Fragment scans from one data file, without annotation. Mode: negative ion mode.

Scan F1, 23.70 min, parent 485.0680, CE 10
{224.0609, 3}
{309.0056, 2}
{387.0335, 100}
{388.0345, 18}
{405.0435, 2}
{469.0365, 2}
{485.0677, 65}

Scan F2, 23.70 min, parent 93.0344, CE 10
{92.0250, 1}
{92.9955, 1}
{93.0343, 100}

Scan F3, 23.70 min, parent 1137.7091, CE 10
{379.1918, 1}
{506.3253, 19}
{507.3283, 2}
{556.3407, 19}
{557.3440, 2}
{566.3462, 100}
{567.3497, 15}
{616.3617, 83}
{617.3651, 16}

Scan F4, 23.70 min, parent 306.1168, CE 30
{248.0748, 100}
{249.0783, 10}
{288.1062, 4}
{306.1167, 61}

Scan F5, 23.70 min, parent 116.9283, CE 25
{71.0500, 1}
{73.0293, 1}
{99.9255, 38}
{116.9282, 100}

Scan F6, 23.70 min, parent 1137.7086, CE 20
{281.2490, 8}
{331.2646, 12}
{436.2837, 12}
{437.2885, 2}
{506.3250, 100}
{507.3283, 15}
{556.3405, 88}
{557.3435, 14}
{566.3461, 8}
{616.3618, 4}

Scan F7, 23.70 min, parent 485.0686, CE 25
{96.9927, 3}
{152.9956, 6}
{224.0616, 58}
{225.0703, 8}
{228.9825, 9}
{230.9781, 22}
{231.9779, 2}
{239.0029, 2}
{240.9989, 4}
{248.9886, 10}
{259.0093, 2}
{268.9942, 4}
{281.2483, 4}
{289.0000, 20}
{290.0005, 2}
{307.0105, 12}
{309.0061, 55}
{310.0065, 8}
{327.0166, 18}
{328.0171, 3}
{347.0215, 4}
{367.0279, 54}
{368.0287, 9}
{385.0384, 3}
{387.0341, 100}
{388.0352, 18}
{449.0307, 3}
{469.0368, 5}

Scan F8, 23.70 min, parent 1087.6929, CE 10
{333.2049, 3}
{506.3250, 15}
{507.3279, 19}
{508.3307, 10}
{566.3455, 65}
{567.3488, 100}
{568.3517, 68}
{569.3543, 14}
{608.3554, 2}
{610.3668, 1}

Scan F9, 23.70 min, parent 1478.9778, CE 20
{281.2486, 2}
{436.2829, 100}
{437.2864, 24}
{438.2924, 3}
{478.2934, 22}
{479.2971, 4}

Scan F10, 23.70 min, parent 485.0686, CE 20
{224.0615, 4}
{228.9825, 1}
{230.9781, 4}
{248.9887, 2}
{289.0000, 4}
{307.0105, 3}
{309.0062, 22}
{310.0067, 3}
{327.0166, 7}
{367.0279, 17}
{368.0286, 3}
{387.0342, 100}
{388.0351, 17}
{405.0446, 2}
{469.0372, 4}
{485.0682, 2}

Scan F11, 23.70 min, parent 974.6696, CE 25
{281.2490, 5}
{435.3116, 3}
{453.3219, 100}
{454.3254, 15}
{465.3038, 2}
{506.3256, 2}

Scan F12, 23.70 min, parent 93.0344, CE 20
{65.0394, 1}
{93.0343, 100}

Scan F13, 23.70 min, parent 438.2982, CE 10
{437.2860, 24}
{438.2975, 100}

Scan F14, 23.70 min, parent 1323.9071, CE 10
{506.3243, 17}
{507.3286, 2}
{566.3455, 100}
{567.3487, 15}
{742.5378, 3}
{802.5588, 22}
{803.5628, 5}

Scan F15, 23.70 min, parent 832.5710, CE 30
{78.9587, 2}
{113.0968, 7}
{125.0968, 3}
{149.0968, 2}
{152.9955, 3}
{167.1072, 2}
{168.0427, 2}
{179.1073, 2}
{185.1179, 10}
{195.1385, 2}
{197.1179, 2}
{224.0690, 5}
{241.0115, 2}
{249.2221, 4}
{255.2328, 2}
{267.2327, 4}
{279.2326, 6}
{280.2360, 3}
{281.2483, 66}
{282.2517, 7}
{283.2640, 7}
{284.2670, 1}
{293.2118, 100}
{294.2152, 9}
{311.1683, 12}
{311.2225, 12}
{312.1712, 1}
{506.3245, 6}

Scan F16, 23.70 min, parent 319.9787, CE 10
{319.9787, 100}

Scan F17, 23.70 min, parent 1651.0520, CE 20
{69.0341, 2}
{112.9855, 9}
{113.0243, 10}
{145.0504, 26}
{255.2329, 11}
{281.2478, 3}
{480.3086, 4}
{506.3246, 39}
{507.3269, 5}
{549.2828, 28}
{550.2859, 4}
{608.3560, 100}
{609.3596, 15}

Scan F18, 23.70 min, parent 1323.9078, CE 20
{112.9853, 2}
{255.2328, 5}
{279.2328, 15}
{280.2358, 1}
{281.2484, 12}
{282.2518, 1}
{480.3089, 8}
{506.3245, 100}
{507.3280, 15}
{566.3453, 8}
{567.3492, 1}
{742.5379, 15}
{743.5414, 4}
{802.5572, 1}

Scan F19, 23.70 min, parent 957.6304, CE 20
{196.0382, 2}
{281.2490, 7}
{436.2832, 96}
{437.2867, 100}
{438.2939, 55}
{439.3009, 5}
{478.2937, 32}
{479.2970, 8}
{480.2999, 2}

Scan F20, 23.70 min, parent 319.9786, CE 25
{126.9047, 4}
{319.9787, 100}

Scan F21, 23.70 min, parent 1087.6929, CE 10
{506.3243, 16}
{507.3276, 2}
{566.3452, 100}
{567.3486, 13}

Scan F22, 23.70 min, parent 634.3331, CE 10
{112.9853, 100}
{113.9886, 1}
{634.3296, 3}

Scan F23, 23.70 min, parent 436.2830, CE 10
{435.2513, 1}
{436.2830, 100}

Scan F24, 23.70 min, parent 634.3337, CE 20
{112.9857, 100}
{113.9890, 1}
{171.1026, 4}
{255.2329, 2}
{506.3248, 1}

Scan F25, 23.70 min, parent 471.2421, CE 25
{96.9603, 1}
{224.0617, 1}
{471.2416, 100}

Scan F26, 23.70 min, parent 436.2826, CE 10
{435.2507, 1}
{435.3102, 1}
{436.2823, 100}

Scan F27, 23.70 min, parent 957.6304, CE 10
{436.2828, 100}
{437.2862, 95}
{438.2945, 49}
{439.3003, 5}
{478.2933, 36}
{479.2967, 11}
{480.3003, 2}
{481.2356, 1}

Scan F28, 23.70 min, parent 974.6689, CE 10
{453.3216, 100}
{454.3250, 14}
{478.2944, 1}
{506.3243, 9}
{507.3269, 2}
{974.6687, 5}

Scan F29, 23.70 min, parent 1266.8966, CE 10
{478.2936, 6}
{479.2971, 4}
{481.3529, 26}
{482.3565, 7}
{506.3238, 8}
{566.3454, 36}
{567.3490, 5}
{685.5274, 19}
{686.5306, 4}
{745.5489, 100}
{746.5552, 24}

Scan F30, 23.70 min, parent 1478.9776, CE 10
{435.3120, 2}
{436.2830, 100}
{437.2862, 10}
{478.2935, 14}
{479.2972, 1}
{957.6298, 29}
{958.6327, 7}

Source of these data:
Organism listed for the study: Homo sapiens
Title: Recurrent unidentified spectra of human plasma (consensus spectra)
